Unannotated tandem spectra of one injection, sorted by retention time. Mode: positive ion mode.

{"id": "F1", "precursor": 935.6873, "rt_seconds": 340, "productMz": [184.073,339.298,577.530,599.504,628.536,654.540,689.240,693.487,840.616,853.621,854.565,875.468,875.507,899.682,900.662,917.621,917.653,935.675], "RelativeIntensity": [4,2,3,2,6,4,2,2,2,3,4,2,3,2,4,2,5,100]}

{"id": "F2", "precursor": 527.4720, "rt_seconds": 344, "productMz": [227.166,229.180,230.184,337.272,338.277,339.290,340.293,492.413], "RelativeIntensity": [4,16,11,8,22,6,5,100]}

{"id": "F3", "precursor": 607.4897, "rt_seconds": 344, "productMz": [83.090,227.131,259.214,277.211,313.273,319.198,351.251,589.475,589.490,589.501,607.488], "RelativeIntensity": [5,3,9,20,28,20,34,57,34,13,100]}

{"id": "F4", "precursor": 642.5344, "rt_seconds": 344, "productMz": [81.074,177.129,227.127,243.212,261.217,261.238,313.274,317.247,335.259,351.252,376.267,467.374,507.403,573.485,589.484,591.497,624.508,624.544], "RelativeIntensity": [6,7,6,5,16,5,47,5,42,18,6,95,100,34,25,72,9,5]}

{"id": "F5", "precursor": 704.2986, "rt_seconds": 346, "productMz": [125.001,184.074,185.076], "RelativeIntensity": [5,100,7]}

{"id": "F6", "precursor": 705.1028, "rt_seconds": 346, "productMz": [125.001,184.074,185.077,686.568], "RelativeIntensity": [5,100,18,3]}

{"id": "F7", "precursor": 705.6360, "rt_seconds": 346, "productMz": [125.000,184.074,185.077,186.078,687.570,703.344], "RelativeIntensity": [4,100,46,22,6,4]}

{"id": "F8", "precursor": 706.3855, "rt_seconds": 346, "productMz": [125.001,184.074,185.076,186.078,688.582], "RelativeIntensity": [6,100,40,24,3]}

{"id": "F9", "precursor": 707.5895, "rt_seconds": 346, "productMz": [125.000,184.074,185.077,186.077,187.082,689.575], "RelativeIntensity": [4,100,33,24,7,4]}

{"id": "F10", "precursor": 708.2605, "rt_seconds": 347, "productMz": [184.076,185.076,186.081], "RelativeIntensity": [100,34,39]}

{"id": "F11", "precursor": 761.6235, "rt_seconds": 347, "productMz": [184.073,576.508,703.574,761.628], "RelativeIntensity": [27,19,100,6]}

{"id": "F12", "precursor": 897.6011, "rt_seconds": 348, "productMz": [184.074,703.574,897.604], "RelativeIntensity": [25,100,21]}

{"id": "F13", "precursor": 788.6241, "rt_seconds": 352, "productMz": [603.536,647.505], "RelativeIntensity": [100,11]}

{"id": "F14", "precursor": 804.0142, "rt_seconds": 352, "productMz": [184.075,339.289,493.395,505.354,589.506,603.533,647.494,703.563,745.544,745.572,785.599,786.619], "RelativeIntensity": [13,6,4,8,5,100,4,3,4,8,4,5]}

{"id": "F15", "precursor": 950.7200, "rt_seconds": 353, "productMz": [184.074,350.106,587.468,605.476,627.541,659.443,756.553,761.573,881.683,897.685,915.685,932.711,950.725], "RelativeIntensity": [10,6,4,2,5,2,71,2,2,13,5,4,100]}

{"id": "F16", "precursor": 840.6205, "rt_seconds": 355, "productMz": [184.073,627.535,651.540,653.547,654.553,655.557,782.570,822.562], "RelativeIntensity": [18,5,5,12,18,100,87,3]}

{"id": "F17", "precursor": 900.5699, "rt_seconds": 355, "productMz": [184.074,601.522,603.530,655.556,706.538,882.549], "RelativeIntensity": [14,3,3,4,100,5]}

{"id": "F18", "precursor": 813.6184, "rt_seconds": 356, "productMz": [341.306,342.309,627.535,628.539], "RelativeIntensity": [10,9,19,100]}

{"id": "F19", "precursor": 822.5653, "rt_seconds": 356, "productMz": [341.306,342.309,361.276,493.390,536.337,601.519,603.535,615.496,623.502,627.535,628.537,764.521,787.606,822.567], "RelativeIntensity": [11,4,2,2,3,2,2,2,7,43,17,8,2,100]}

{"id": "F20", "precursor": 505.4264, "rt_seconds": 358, "productMz": [59.065,95.089,119.084,123.122,127.038,133.105,137.096,147.119,165.091,167.071,399.365,403.380,427.351,433.385,445.371,451.284,463.375,505.422], "RelativeIntensity": [3,4,6,5,21,5,5,4,6,15,9,7,34,7,43,5,14,100]}

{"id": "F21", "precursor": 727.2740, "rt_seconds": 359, "productMz": [59.063,124.999,166.064,184.073,504.525,522.528,585.494], "RelativeIntensity": [3,10,5,100,5,11,5]}

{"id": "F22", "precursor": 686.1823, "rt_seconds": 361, "productMz": [207.034,223.063,267.000,281.052,297.083,341.017,355.071,371.100,373.080,429.088,669.152,686.180], "RelativeIntensity": [5,13,15,28,10,5,100,80,6,12,4,66]}

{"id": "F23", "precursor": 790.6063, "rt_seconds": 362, "productMz": [184.073,603.534,604.537,605.541,649.518,732.553], "RelativeIntensity": [16,14,23,100,19,62]}

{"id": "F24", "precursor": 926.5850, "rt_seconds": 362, "productMz": [184.073,732.554,926.583], "RelativeIntensity": [13,100,22]}

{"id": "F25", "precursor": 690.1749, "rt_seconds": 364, "productMz": [209.024,225.058,282.055,283.052,298.084,299.076,355.072,356.072,357.065,358.068,359.071,372.101,373.104,374.108,375.095,431.089,433.079,690.177], "RelativeIntensity": [6,10,7,14,10,10,13,9,44,15,13,22,34,14,14,10,7,100]}

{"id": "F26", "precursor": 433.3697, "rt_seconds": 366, "productMz": [125.060,127.166,139.076,167.073,391.362], "RelativeIntensity": [85,6,92,81,100]}

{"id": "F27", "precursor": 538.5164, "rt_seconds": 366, "productMz": [252.269,264.271,281.049,282.285,417.039,502.486,520.510,538.524], "RelativeIntensity": [18,88,3,12,6,9,100,12]}

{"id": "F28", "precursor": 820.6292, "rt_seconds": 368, "productMz": [125.001,166.065,184.075,184.856,185.074,293.211,478.327,493.393,496.341,521.350,526.328,603.539,605.472,631.493,761.458,782.572,785.593,820.629], "RelativeIntensity": [26,7,91,11,9,15,13,19,25,21,12,7,5,22,17,100,7,42]}

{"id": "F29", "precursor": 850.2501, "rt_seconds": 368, "productMz": [207.032,221.086,223.063,267.000,281.052,297.082,341.019,355.071,371.102,415.039,429.089,445.121,503.108,519.139,577.131,815.216,850.254], "RelativeIntensity": [3,3,6,12,20,5,25,76,45,4,28,31,8,5,4,21,100]}

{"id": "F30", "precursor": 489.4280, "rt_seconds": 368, "productMz": [71.090,137.101,149.103,151.076,165.090,169.083,169.092,177.087,179.146,191.105,233.164,401.365,403.397,411.368,429.369,431.388,447.384,451.066], "RelativeIntensity": [7,10,21,10,27,8,8,41,9,22,10,13,16,19,100,35,58,18]}

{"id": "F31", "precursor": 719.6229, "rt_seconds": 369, "productMz": [125.000,184.073,185.075,186.078,701.601], "RelativeIntensity": [3,100,26,12,4]}

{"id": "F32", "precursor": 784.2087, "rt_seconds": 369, "productMz": [125.000,184.074,185.076,781.090], "RelativeIntensity": [5,100,16,4]}

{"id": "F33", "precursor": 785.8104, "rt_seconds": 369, "productMz": [125.000,184.073,185.076,186.077,187.080,783.086], "RelativeIntensity": [3,100,41,29,3,6]}

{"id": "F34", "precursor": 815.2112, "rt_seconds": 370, "productMz": [184.073,185.078,186.076,281.056,341.305,342.307,355.070,526.328,627.548,628.537,629.548,630.533,630.553,673.519,673.574,674.522,758.583,815.220], "RelativeIntensity": [32,12,12,7,4,4,23,4,4,8,100,9,41,8,5,6,6,14]}

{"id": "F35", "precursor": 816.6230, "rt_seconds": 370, "productMz": [184.073,629.552,630.555,631.556,758.570], "RelativeIntensity": [17,3,6,31,100]}

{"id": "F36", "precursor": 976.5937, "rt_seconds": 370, "productMz": [184.073,782.569,976.601], "RelativeIntensity": [11,100,20]}

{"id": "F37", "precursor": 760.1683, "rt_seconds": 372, "productMz": [125.000,184.074,185.076], "RelativeIntensity": [6,100,17]}

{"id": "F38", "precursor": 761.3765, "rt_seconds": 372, "productMz": [125.000,184.073,185.077,186.077,759.152], "RelativeIntensity": [5,100,32,19,6]}

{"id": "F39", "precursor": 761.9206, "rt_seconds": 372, "productMz": [125.001,184.073,185.076,186.078,187.080,759.158], "RelativeIntensity": [3,100,42,32,4,4]}

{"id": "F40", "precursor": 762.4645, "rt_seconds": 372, "productMz": [184.073,185.076,186.077,187.081,188.086,577.517,577.553], "RelativeIntensity": [100,67,44,13,5,50,5]}

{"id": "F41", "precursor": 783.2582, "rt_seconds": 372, "productMz": [125.000,184.073,185.075,781.087], "RelativeIntensity": [5,100,5,4]}

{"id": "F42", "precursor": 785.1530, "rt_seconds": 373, "productMz": [124.999,184.073,185.077,186.077,502.326,782.102,783.572], "RelativeIntensity": [5,100,15,6,5,5,5]}

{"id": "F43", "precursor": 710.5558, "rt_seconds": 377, "productMz": [171.117,203.181,252.266,265.255,269.230,287.236,293.209,350.247,361.274,383.319,437.291,484.289,569.494,575.503,605.474,675.515,693.542,708.254], "RelativeIntensity": [4,5,7,4,5,4,4,55,100,8,11,6,25,9,8,3,4,6]}

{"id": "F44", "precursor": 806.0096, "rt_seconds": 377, "productMz": [184.073,352.278,352.309,605.548,605.579,630.550,649.514,649.535,747.570,752.597,784.608,785.589,786.597,788.578,788.626], "RelativeIntensity": [44,7,4,100,11,9,23,9,49,6,13,51,7,16,13]}

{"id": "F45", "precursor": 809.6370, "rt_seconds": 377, "productMz": [125.000,184.074,185.076,807.018], "RelativeIntensity": [5,100,25,10]}

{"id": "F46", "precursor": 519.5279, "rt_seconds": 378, "productMz": [95.087,250.253,251.256,262.252,263.256,280.263,281.265,489.483,501.487,517.807], "RelativeIntensity": [3,9,8,93,100,10,13,5,15,3]}

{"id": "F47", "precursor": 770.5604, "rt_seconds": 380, "productMz": [184.073,341.304,579.530,580.537,581.537,601.520,627.535,629.547,629.583,655.565,727.474,753.543], "RelativeIntensity": [14,11,10,11,28,18,100,21,6,4,6,11]}

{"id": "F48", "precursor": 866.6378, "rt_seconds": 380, "productMz": [184.073,681.582,808.585], "RelativeIntensity": [18,88,100]}

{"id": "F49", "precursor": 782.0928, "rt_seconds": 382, "productMz": [125.000,146.982,184.074,253.254,340.287,526.352,579.529,579.550,763.620,780.078], "RelativeIntensity": [5,5,100,5,8,10,66,25,12,16]}

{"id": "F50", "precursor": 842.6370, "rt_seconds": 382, "productMz": [184.073,655.563,656.567,657.572,784.584], "RelativeIntensity": [10,17,21,100,65]}

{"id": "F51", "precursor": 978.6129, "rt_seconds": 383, "productMz": [184.074,784.585,978.611], "RelativeIntensity": [10,100,24]}

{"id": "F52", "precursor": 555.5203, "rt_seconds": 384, "productMz": [257.212,258.216,337.276,338.279,520.445,538.457], "RelativeIntensity": [22,17,17,27,100,4]}

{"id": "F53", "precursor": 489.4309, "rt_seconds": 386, "productMz": [83.087,151.074,161.135,165.091,169.084,177.090,211.141,219.165,373.308,387.355,401.384,403.396,429.370,447.358,447.382,447.400,489.431], "RelativeIntensity": [5,21,5,7,10,12,6,11,7,12,17,13,93,11,25,9,100]}

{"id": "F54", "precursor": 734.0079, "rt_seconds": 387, "productMz": [125.000,184.074,185.076,186.078,715.600], "RelativeIntensity": [4,100,29,11,4]}

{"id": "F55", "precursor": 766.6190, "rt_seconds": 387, "productMz": [184.074,339.290,526.329,625.519,764.135], "RelativeIntensity": [43,14,4,100,4]}

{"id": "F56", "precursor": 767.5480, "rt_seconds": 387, "productMz": [184.074,185.077,339.289,340.292,625.518,626.522], "RelativeIntensity": [53,8,7,6,11,100]}

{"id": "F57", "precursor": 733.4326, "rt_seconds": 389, "productMz": [124.998,184.073,185.077,186.077,715.599], "RelativeIntensity": [3,100,18,10,4]}

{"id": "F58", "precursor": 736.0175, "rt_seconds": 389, "productMz": [125.000,184.074,185.076,733.235], "RelativeIntensity": [6,100,22,4]}

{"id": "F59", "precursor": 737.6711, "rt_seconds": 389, "productMz": [125.000,184.073,185.076,186.077,187.080,735.230], "RelativeIntensity": [3,100,43,34,5,3]}

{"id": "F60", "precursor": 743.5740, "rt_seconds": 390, "productMz": [184.073,601.517,602.523], "RelativeIntensity": [6,11,100]}

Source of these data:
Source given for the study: Homo sapiens/Rattus norvegicus
Method: QTOF positive mode
Study: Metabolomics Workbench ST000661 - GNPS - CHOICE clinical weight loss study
